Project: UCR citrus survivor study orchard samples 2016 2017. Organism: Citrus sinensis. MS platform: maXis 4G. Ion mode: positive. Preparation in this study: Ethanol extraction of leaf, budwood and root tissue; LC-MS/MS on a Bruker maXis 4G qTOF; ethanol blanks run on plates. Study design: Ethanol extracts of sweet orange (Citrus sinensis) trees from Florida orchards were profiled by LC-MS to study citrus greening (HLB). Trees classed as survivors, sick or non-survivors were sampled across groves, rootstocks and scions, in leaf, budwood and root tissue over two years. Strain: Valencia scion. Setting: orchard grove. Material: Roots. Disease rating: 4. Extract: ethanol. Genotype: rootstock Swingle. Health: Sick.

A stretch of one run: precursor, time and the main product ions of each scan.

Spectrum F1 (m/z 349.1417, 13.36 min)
349.1424 ... 100;
124.0886 ... 9;
306.0456 ... 7;
280.0895 ... 7;
308.1605 ... 7;
347.1830 ... 7;
315.0969 ... 7;
179.8854 ... 6;
319.8723 ... 6;
116.9951 ... 6;
242.8412 ... 6;
246.9001 ... 6;
164.0832 ... 6;
175.0360 ... 6

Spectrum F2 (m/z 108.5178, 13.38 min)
88.0001 ... 100;
83.0630 ... 94;
97.0080 ... 87;
98.9332 ... 34

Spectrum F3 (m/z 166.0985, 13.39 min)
166.0992 ... 100;
124.0894 ... 30;
125.1067 ... 15;
125.0935 ... 9;
123.0684 ... 8;
83.0582 ... 8;
121.9776 ... 8;
122.0720 ... 8;
125.0687 ... 7;
139.0465 ... 7;
84.0418 ... 6;
108.0545 ... 6;
148.0794 ... 6

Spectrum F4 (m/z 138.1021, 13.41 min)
138.1016 ... 100;
116.9718 ... 7;
120.0475 ... 7;
96.8982 ... 6;
80.9469 ... 6

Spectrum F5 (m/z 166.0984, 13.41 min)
166.0996 ... 100;
124.0844 ... 33;
148.0858 ... 17;
122.0838 ... 15;
125.0877 ... 13;
150.0703 ... 11;
83.0633 ... 9;
119.9584 ... 8;
149.0740 ... 7

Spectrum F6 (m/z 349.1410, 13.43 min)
349.1412 ... 100;
333.2961 ... 15;
347.1875 ... 14;
290.1053 ... 11;
175.0391 ... 10;
291.1503 ... 10;
329.1301 ... 10;
201.1339 ... 9;
282.8212 ... 8;
284.8126 ... 8;
260.9630 ... 7;
271.2409 ... 7;
246.1794 ... 7;
300.8969 ... 7

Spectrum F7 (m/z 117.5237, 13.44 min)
94.9441 ... 100;
115.9669 ... 32;
76.9326 ... 30

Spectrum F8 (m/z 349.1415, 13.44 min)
349.1419 ... 100;
291.3126 ... 15;
160.0898 ... 13;
215.1092 ... 13;
294.2091 ... 13;
192.0781 ... 13;
228.2450 ... 13;
293.1806 ... 13;
222.1522 ... 12;
334.2935 ... 9;
119.9554 ... 8;
229.0475 ... 8;
331.1955 ... 8;
347.3110 ... 8

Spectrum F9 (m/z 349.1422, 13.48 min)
349.1460 ... 100;
320.9923 ... 9;
309.0880 ... 7;
228.1440 ... 7;
140.0679 ... 7;
174.0590 ... 6;
221.0849 ... 6;
212.0302 ... 6;
227.1974 ... 6;
272.9581 ... 6;
126.0649 ... 6;
285.0626 ... 5;
129.9831 ... 5;
158.9653 ... 5

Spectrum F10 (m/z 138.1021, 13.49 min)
138.1045 ... 100;
116.9680 ... 17;
98.0647 ... 8;
95.0628 ... 8;
108.0655 ... 7;
109.0741 ... 7;
123.0800 ... 6

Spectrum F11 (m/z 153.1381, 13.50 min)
153.1375 ... 100;
111.0568 ... 11;
125.1127 ... 7;
110.0682 ... 6;
137.1106 ... 6;
130.9731 ... 5;
111.0731 ... 5

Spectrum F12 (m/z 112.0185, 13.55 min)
97.0107 ... 100;
107.0125 ... 96;
88.0043 ... 74;
98.0086 ... 59;
106.0128 ... 43;
102.0065 ... 36;
94.0004 ... 21;
97.1200 ... 19;
83.9998 ... 18;
109.0177 ... 18;
112.0173 ... 18;
110.0162 ... 14;
76.9366 ... 13;
84.0462 ... 8

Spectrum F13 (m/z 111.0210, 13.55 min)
97.0093 ... 100;
106.0164 ... 72;
88.0051 ... 69;
109.0180 ... 39;
101.0146 ... 21;
89.0029 ... 19;
102.9550 ... 14;
100.0100 ... 13;
107.0138 ... 13;
98.0074 ... 10;
111.0211 ... 9;
101.9397 ... 6

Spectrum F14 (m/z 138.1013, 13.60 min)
138.1027 ... 100;
110.0725 ... 10;
96.0556 ... 8;
97.0706 ... 5;
116.9702 ... 5;
114.9013 ... 5

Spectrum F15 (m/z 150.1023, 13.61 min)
80.9449 ... 100;
123.0911 ... 74;
82.9467 ... 67;
109.0756 ... 64;
147.0923 ... 62;
110.0868 ... 51;
108.0800 ... 49;
122.0817 ... 46;
121.0761 ... 38;
121.9232 ... 36

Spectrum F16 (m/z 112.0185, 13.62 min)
106.0141 ... 100;
97.0100 ... 92;
88.0036 ... 36;
109.0148 ... 36;
98.0044 ... 34;
112.0221 ... 26;
101.0110 ... 15;
78.9989 ... 12;
89.0015 ... 12;
107.0155 ... 11;
110.0176 ... 10;
100.0123 ... 10

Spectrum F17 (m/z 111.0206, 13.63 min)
97.0100 ... 100;
106.0169 ... 42;
88.0045 ... 31;
109.0175 ... 22;
98.0059 ... 14;
105.9708 ... 9;
78.9985 ... 8;
107.0152 ... 7;
88.0812 ... 7;
94.0298 ... 7;
93.0948 ... 6

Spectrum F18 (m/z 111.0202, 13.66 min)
97.0104 ... 100;
106.0162 ... 88;
100.0125 ... 43;
88.0069 ... 42;
107.0140 ... 37;
83.9971 ... 15;
101.0162 ... 15;
89.0014 ... 14;
105.9103 ... 13;
93.0470 ... 12;
109.0190 ... 12;
105.9983 ... 12

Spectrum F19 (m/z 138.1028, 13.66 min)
138.1001 ... 100;
116.9721 ... 11;
80.9509 ... 10;
121.0724 ... 8;
80.9910 ... 3

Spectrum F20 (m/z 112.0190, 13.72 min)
106.0153 ... 100;
97.0105 ... 80;
98.0063 ... 63;
107.0125 ... 38;
79.9971 ... 29;
88.0059 ... 27;
89.0002 ... 24;
86.0618 ... 15;
101.0070 ... 14;
108.0136 ... 13;
104.9784 ... 12;
90.0018 ... 10

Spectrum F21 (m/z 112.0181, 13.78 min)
106.0155 ... 100;
97.0100 ... 57;
98.0079 ... 40;
107.0126 ... 38;
101.0101 ... 30;
110.0214 ... 30;
105.9939 ... 27;
109.0179 ... 25;
88.0051 ... 23;
108.0161 ... 20;
86.0622 ... 15;
93.9997 ... 11;
100.0141 ... 10;
82.0488 ... 7

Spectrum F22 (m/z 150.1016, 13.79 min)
150.1038 ... 100;
82.9469 ... 12;
110.1028 ... 11;
122.0969 ... 10;
119.0755 ... 10;
109.0634 ... 9;
107.9677 ... 9;
116.9761 ... 8;
123.0813 ... 7;
108.0581 ... 6;
134.0610 ... 6;
148.0986 ... 5;
80.9500 ... 5;
80.9378 ... 4

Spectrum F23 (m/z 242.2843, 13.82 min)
242.2810 ... 100;
189.0537 ... 19;
131.0509 ... 10;
126.1394 ... 8;
107.9586 ... 8;
224.1915 ... 8;
185.1345 ... 7;
213.0722 ... 7;
174.9942 ... 7;
220.8679 ... 7;
201.9137 ... 7;
186.0910 ... 6;
213.1102 ... 6;
200.1007 ... 5

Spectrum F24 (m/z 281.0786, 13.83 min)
281.0768 ... 100;
240.2704 ... 38;
167.1423 ... 31;
254.9957 ... 30;
154.1582 ... 29;
265.1046 ... 25;
126.9781 ... 24;
177.1654 ... 23;
83.0843 ... 22;
279.1384 ... 22;
126.1266 ... 21;
210.8784 ... 20;
213.8706 ... 20;
200.0866 ... 19

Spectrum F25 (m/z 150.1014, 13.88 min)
150.1043 ... 100;
109.0754 ... 18;
82.9459 ... 17;
123.0898 ... 12;
80.9489 ... 11;
135.0533 ... 9;
133.0719 ... 5;
90.9764 ... 4

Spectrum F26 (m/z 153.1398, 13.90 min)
153.1403 ... 100;
134.0704 ... 12;
112.0903 ... 10;
109.0819 ... 9;
111.0212 ... 8;
111.0613 ... 8;
94.0248 ... 5

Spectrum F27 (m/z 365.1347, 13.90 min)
365.1357 ... 100;
158.9671 ... 53;
90.9769 ... 25;
226.9493 ... 25;
252.8551 ... 12;
325.3674 ... 11;
282.0089 ... 11;
363.1998 ... 10;
363.2579 ... 10;
261.1342 ... 9;
324.3593 ... 9;
349.1365 ... 9;
245.0656 ... 8;
302.1255 ... 8

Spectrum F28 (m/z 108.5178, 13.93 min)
100.5153 ... 100;
108.5157 ... 32

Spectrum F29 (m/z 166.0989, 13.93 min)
124.0871 ... 100;
125.0829 ... 54;
82.0683 ... 26;
127.0934 ... 25;
149.1083 ... 25;
116.9770 ... 24;
95.0587 ... 22;
124.0498 ... 22;
97.0559 ... 22;
80.9485 ... 19;
151.0743 ... 18;
83.0610 ... 18;
125.1039 ... 16;
149.0677 ... 15

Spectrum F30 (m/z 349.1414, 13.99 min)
307.9000 ... 100;
293.2087 ... 97;
178.8851 ... 79;
80.9385 ... 76;
347.2531 ... 67;
263.0214 ... 58;
97.0650 ... 55;
293.0292 ... 48;
347.1922 ... 48;
329.2378 ... 45;
184.0405 ... 36;
291.1363 ... 36

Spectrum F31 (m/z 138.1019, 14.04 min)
138.1021 ... 100;
97.0780 ... 7;
116.9720 ... 7;
121.0559 ... 4;
120.0799 ... 3;
121.0406 ... 3;
115.9634 ... 2

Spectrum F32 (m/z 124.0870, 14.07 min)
124.0874 ... 100;
115.9600 ... 1

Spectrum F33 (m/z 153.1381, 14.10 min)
153.1392 ... 100;
121.0552 ... 8;
109.0731 ... 6;
151.1606 ... 6;
123.0652 ... 6;
95.9863 ... 5;
123.9651 ... 4;
135.0723 ... 4;
85.0766 ... 3

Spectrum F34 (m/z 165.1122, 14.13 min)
165.1121 ... 100;
124.0857 ... 24;
148.0895 ... 16;
159.9555 ... 9;
136.1026 ... 9;
121.0850 ... 8;
124.1208 ... 8;
125.0831 ... 7;
148.0713 ... 6;
125.0659 ... 5

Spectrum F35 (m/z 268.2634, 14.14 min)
268.2622 ... 100;
226.2547 ... 15;
137.0438 ... 8;
114.1385 ... 7;
225.0713 ... 7;
106.9580 ... 7;
202.9642 ... 7;
162.9912 ... 7;
185.1041 ... 7;
90.9752 ... 6;
182.0860 ... 5;
251.0784 ... 5;
99.1142 ... 5;
226.1833 ... 5

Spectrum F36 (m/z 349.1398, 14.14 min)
349.1440 ... 100;
158.9620 ... 14;
264.0930 ... 12;
163.1226 ... 12;
147.0900 ... 11;
305.0976 ... 11;
266.1055 ... 10;
149.0655 ... 10;
302.9729 ... 9;
284.7820 ... 8;
315.2036 ... 8;
237.0373 ... 7;
276.1501 ... 7;
80.9479 ... 7

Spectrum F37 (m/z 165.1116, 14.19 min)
124.0894 ... 100;
123.0965 ... 63;
148.0908 ... 57;
118.9632 ... 51;
149.0884 ... 31;
119.9695 ... 30;
123.0793 ... 30;
136.0971 ... 29;
125.1064 ... 26;
134.0587 ... 26;
107.0467 ... 24;
149.0693 ... 24;
80.9476 ... 21

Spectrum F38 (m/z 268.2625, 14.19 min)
268.2631 ... 100;
226.2462 ... 31;
111.1192 ... 21;
135.0013 ... 16;
81.0708 ... 11;
90.9769 ... 10;
80.9491 ... 8;
83.0844 ... 8;
176.1158 ... 8;
199.0917 ... 7;
125.1348 ... 6;
202.9913 ... 5;
227.2570 ... 5

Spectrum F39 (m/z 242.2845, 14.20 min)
242.2828 ... 100;
189.0680 ... 10;
90.9792 ... 8;
184.8914 ... 8;
185.0017 ... 7;
107.9627 ... 6;
162.0983 ... 6;
80.9347 ... 5;
172.0565 ... 5;
203.0910 ... 5;
135.9873 ... 4;
183.1964 ... 4;
86.1037 ... 4;
143.9733 ... 4

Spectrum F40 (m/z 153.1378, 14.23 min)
153.1413 ... 100;
95.0594 ... 10;
108.0459 ... 9;
81.0444 ... 8;
110.0764 ... 7;
124.0913 ... 7;
83.0594 ... 6;
137.0310 ... 4

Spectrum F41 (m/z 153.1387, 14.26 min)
153.1373 ... 100;
113.0823 ... 13;
135.0873 ... 11;
111.0577 ... 9;
123.0789 ... 7;
149.0220 ... 6;
111.0894 ... 3

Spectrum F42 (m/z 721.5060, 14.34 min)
685.4362 ... 100;
721.5075 ... 46;
686.4373 ... 12;
718.8123 ... 5

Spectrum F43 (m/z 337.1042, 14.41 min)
337.1035 ... 100;
90.9781 ... 3;
130.0764 ... 3;
311.0804 ... 3;
332.8781 ... 3;
323.2510 ... 3;
298.2734 ... 3;
190.9006 ... 2;
88.0233 ... 2;
263.1451 ... 2;
200.9459 ... 2;
282.8537 ... 2;
296.1476 ... 2;
269.0739 ... 2

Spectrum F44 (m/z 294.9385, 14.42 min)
90.9776 ... 100;
226.9491 ... 70;
158.9644 ... 62;
176.9770 ... 9;
159.9629 ... 8;
161.0371 ... 8;
91.9805 ... 8;
293.2581 ... 8;
123.1189 ... 7;
139.1426 ... 7;
279.2817 ... 7;
85.0928 ... 7;
111.1145 ... 6;
238.8912 ... 6

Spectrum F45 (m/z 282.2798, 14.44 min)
282.2759 ... 100;
240.2709 ... 34;
80.9472 ... 14;
261.8966 ... 14;
93.0715 ... 12;
241.2622 ... 10;
216.9222 ... 10;
109.0969 ... 9;
258.9767 ... 9;
158.9636 ... 8;
118.9746 ... 7;
82.9422 ... 7;
228.8931 ... 7;
233.9021 ... 7

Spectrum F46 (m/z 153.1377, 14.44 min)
153.1391 ... 100;
128.0719 ... 6;
124.0762 ... 5;
110.0703 ... 4;
111.0590 ... 4;
111.0932 ... 4;
95.0408 ... 3;
96.0644 ... 2;
135.0642 ... 2

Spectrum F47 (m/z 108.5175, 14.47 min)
106.0083 ... 100

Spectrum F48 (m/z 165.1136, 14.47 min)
165.1110 ... 100;
124.0841 ... 51;
125.0833 ... 27;
125.1092 ... 20;
148.0833 ... 18;
147.0952 ... 14;
118.0674 ... 11;
83.0627 ... 11;
122.0949 ... 11;
132.0682 ... 10;
147.0866 ... 10;
83.0446 ... 9;
126.0929 ... 9;
137.9870 ... 9

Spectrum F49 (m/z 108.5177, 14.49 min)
97.0090 ... 100

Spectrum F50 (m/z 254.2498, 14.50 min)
254.2464 ... 100;
212.2382 ... 27;
126.1320 ... 12;
125.1320 ... 10;
214.1105 ... 9;
169.9640 ... 8;
83.0862 ... 8;
193.1921 ... 7;
118.9732 ... 6;
237.1857 ... 6;
184.8880 ... 5

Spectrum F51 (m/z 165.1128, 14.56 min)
165.1112 ... 100;
124.0884 ... 24;
123.0927 ... 11;
149.0801 ... 6;
107.0808 ... 6;
84.0788 ... 6;
98.9220 ... 5;
125.0773 ... 5;
83.0501 ... 4;
148.0881 ... 4;
121.0630 ... 4;
150.0847 ... 3;
108.0504 ... 3;
125.1038 ... 3

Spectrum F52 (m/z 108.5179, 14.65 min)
98.0136 ... 100;
87.0064 ... 24;
96.0110 ... 14;
106.0163 ... 10;
106.9973 ... 9;
100.0091 ... 9;
97.0065 ... 7;
95.0065 ... 6;
82.0117 ... 6;
78.9999 ... 5

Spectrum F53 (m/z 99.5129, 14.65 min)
97.0102 ... 100;
88.0051 ... 31;
98.0087 ... 20;
96.0093 ... 7;
92.9482 ... 7;
78.9998 ... 6;
89.0036 ... 5

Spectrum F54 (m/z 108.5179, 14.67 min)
87.0045 ... 100;
96.0095 ... 98;
98.0148 ... 67;
107.0173 ... 28;
97.0094 ... 20;
106.0160 ... 19;
100.0127 ... 18;
105.0158 ... 9;
87.0762 ... 7;
88.0045 ... 6;
89.0096 ... 6;
92.0536 ... 6;
99.9483 ... 6;
97.9887 ... 5

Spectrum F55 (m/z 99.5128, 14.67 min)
97.0100 ... 100;
88.0049 ... 32;
98.0084 ... 31;
89.0027 ... 14;
87.0029 ... 11;
83.9967 ... 5

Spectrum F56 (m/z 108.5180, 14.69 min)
87.0040 ... 100;
96.0096 ... 77;
98.0131 ... 34;
97.0125 ... 23;
106.0149 ... 11;
107.0177 ... 10;
105.0116 ... 7;
86.0076 ... 5;
82.9966 ... 5

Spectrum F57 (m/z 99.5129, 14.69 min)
97.0095 ... 100;
96.0101 ... 40;
88.0048 ... 27;
87.0024 ... 14;
92.9485 ... 8;
89.0039 ... 7;
98.0088 ... 7;
96.1272 ... 7;
78.0394 ... 6;
83.9984 ... 6;
78.9996 ... 4;
87.9870 ... 4

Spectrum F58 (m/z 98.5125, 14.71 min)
96.0097 ... 100;
87.0042 ... 92;
97.0113 ... 51;
86.0070 ... 14;
88.0036 ... 9;
90.9496 ... 9;
88.0236 ... 8;
95.9885 ... 7;
82.9962 ... 4

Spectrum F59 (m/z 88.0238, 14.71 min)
86.0063 ... 100

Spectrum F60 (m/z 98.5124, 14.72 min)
96.0089 ... 100;
87.0049 ... 70;
95.0124 ... 9;
77.9973 ... 7;
97.0099 ... 7

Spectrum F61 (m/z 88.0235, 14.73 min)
86.5035 ... 100;
86.0064 ... 88;
85.5083 ... 85

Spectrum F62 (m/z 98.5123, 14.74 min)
87.0046 ... 100;
96.0100 ... 77;
97.0101 ... 8;
77.9993 ... 8;
95.0122 ... 6

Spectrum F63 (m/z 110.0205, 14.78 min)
87.0047 ... 100;
96.0098 ... 76;
99.0132 ... 27;
110.0205 ... 12;
105.0144 ... 9;
77.9995 ... 8;
98.0147 ... 6;
95.0113 ... 5;
97.0109 ... 4;
86.0060 ... 4

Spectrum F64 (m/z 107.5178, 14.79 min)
86.0074 ... 100;
87.0049 ... 73;
95.0125 ... 65;
104.0190 ... 21;
81.9993 ... 16;
105.0141 ... 15;
95.0303 ... 14;
85.8680 ... 12;
90.9455 ... 11;
88.9297 ... 9

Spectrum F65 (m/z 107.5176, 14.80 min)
95.0129 ... 100;
86.0084 ... 58;
86.9975 ... 19;
104.0145 ... 16;
96.0060 ... 12;
98.0152 ... 12;
97.0070 ... 9;
98.9485 ... 8;
89.8770 ... 6

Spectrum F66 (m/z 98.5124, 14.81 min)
96.0097 ... 100;
87.0046 ... 87;
95.0108 ... 7;
90.9481 ... 7

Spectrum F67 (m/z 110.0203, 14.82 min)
87.0045 ... 100;
96.0097 ... 73;
99.0134 ... 21;
110.0211 ... 9;
105.0151 ... 8;
77.9993 ... 7;
99.9479 ... 5;
95.0117 ... 4;
86.0070 ... 4

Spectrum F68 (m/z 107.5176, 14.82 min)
95.0111 ... 100;
86.0064 ... 59;
87.0046 ... 47;
98.0146 ... 32;
104.0386 ... 15;
76.9995 ... 13;
99.0149 ... 12;
104.0168 ... 11;
84.9400 ... 10;
96.0113 ... 8;
77.9910 ... 8;
99.9423 ... 8;
88.9522 ... 6;
90.9478 ... 6

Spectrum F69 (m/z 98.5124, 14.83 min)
87.0046 ... 100;
96.0094 ... 91;
95.0127 ... 5;
77.9997 ... 5;
90.9474 ... 4

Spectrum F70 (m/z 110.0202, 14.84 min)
87.0044 ... 100;
96.0095 ... 75;
99.0133 ... 24;
105.0140 ... 8;
77.9998 ... 7;
110.0203 ... 6;
86.0070 ... 6;
95.0124 ... 5;
98.0149 ... 5

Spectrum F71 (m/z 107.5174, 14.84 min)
86.0070 ... 100;
95.0123 ... 41;
98.0061 ... 19;
96.0075 ... 10;
76.9988 ... 10;
99.9485 ... 9;
80.0492 ... 9;
89.9405 ... 9

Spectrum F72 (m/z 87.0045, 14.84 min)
86.0060 ... 100;
86.9846 ... 16;
87.0528 ... 11;
87.0047 ... 7

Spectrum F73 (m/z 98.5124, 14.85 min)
96.0100 ... 100;
87.0045 ... 79;
97.0111 ... 4

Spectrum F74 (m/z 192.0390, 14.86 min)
160.0164 ... 100;
192.0350 ... 76;
185.0608 ... 45;
181.0379 ... 40;
172.0282 ... 37;
175.0399 ... 35;
169.0227 ... 34;
172.0466 ... 30;
183.0357 ... 30;
128.9513 ... 24;
141.9870 ... 24;
141.0771 ... 23;
177.0340 ... 23;
180.0383 ... 23

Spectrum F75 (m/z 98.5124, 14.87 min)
87.0047 ... 100;
96.0094 ... 86;
86.0062 ... 6;
78.0000 ... 5;
90.9476 ... 5

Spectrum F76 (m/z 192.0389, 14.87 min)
172.0255 ... 100;
192.0404 ... 55;
167.9671 ... 46;
175.0427 ... 45;
185.0626 ... 42;
122.9639 ... 31;
169.0226 ... 28;
189.0597 ... 28;
180.0369 ... 26;
160.0235 ... 25;
187.0414 ... 24;
108.9558 ... 24;
135.0515 ... 24;
183.0311 ... 24

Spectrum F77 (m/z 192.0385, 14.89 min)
192.0405 ... 100;
160.0148 ... 42;
169.0195 ... 34;
181.0365 ... 30;
128.0210 ... 24;
114.9699 ... 23;
135.1232 ... 23;
186.0616 ... 22;
188.0452 ... 19;
108.9600 ... 18;
164.9742 ... 18;
145.9617 ... 18;
171.0229 ... 18;
173.0889 ... 18

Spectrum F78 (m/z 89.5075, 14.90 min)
87.0047 ... 100

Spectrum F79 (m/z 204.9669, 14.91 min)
192.0378 ... 100;
160.0188 ... 43;
172.0267 ... 30;
169.0224 ... 13;
114.9725 ... 12;
185.0602 ... 11;
131.9731 ... 9;
128.9495 ... 8;
146.9614 ... 7;
183.0362 ... 6;
160.0498 ... 5;
175.0383 ... 5

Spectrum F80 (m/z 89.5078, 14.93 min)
87.0046 ... 100;
77.9989 ... 8;
86.0062 ... 7

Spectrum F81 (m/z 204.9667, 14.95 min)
185.0614 ... 100;
172.0264 ... 97;
181.9517 ... 70;
160.0172 ... 42;
181.0307 ... 40;
128.9537 ... 38;
128.0633 ... 33;
180.0334 ... 26;
186.0648 ... 26;
157.0654 ... 23;
152.0653 ... 22;
129.0708 ... 21;
145.0639 ... 20;
115.9761 ... 19

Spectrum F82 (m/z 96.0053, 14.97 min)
87.0051 ... 100;
96.0091 ... 78;
90.9484 ... 19

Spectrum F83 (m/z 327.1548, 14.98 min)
327.1578 ... 100;
285.1117 ... 22;
282.8852 ... 16;
271.0980 ... 9;
213.0561 ... 7;
264.8730 ... 6;
239.0674 ... 5;
259.1004 ... 5;
255.0528 ... 5;
241.0489 ... 5;
185.0607 ... 4;
253.0845 ... 4;
183.0819 ... 4;
227.0712 ... 4

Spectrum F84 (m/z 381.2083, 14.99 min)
313.1444 ... 100;
314.1472 ... 17;
315.1555 ... 13;
229.0525 ... 11;
359.8523 ... 11;
202.0950 ... 11;
362.1329 ... 10;
257.0817 ... 10;
341.8362 ... 10;
208.8829 ... 9;
119.0484 ... 9;
160.0883 ... 9;
199.0378 ... 9;
201.0760 ... 8

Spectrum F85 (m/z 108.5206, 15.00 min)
87.0048 ... 100;
96.0096 ... 56;
86.0065 ... 14;
99.9478 ... 10;
97.0108 ... 7;
105.0138 ... 7;
90.9476 ... 6;
88.0046 ... 4

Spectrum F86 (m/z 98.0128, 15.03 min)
87.0046 ... 100;
96.0098 ... 59;
86.0082 ... 7;
90.9480 ... 7
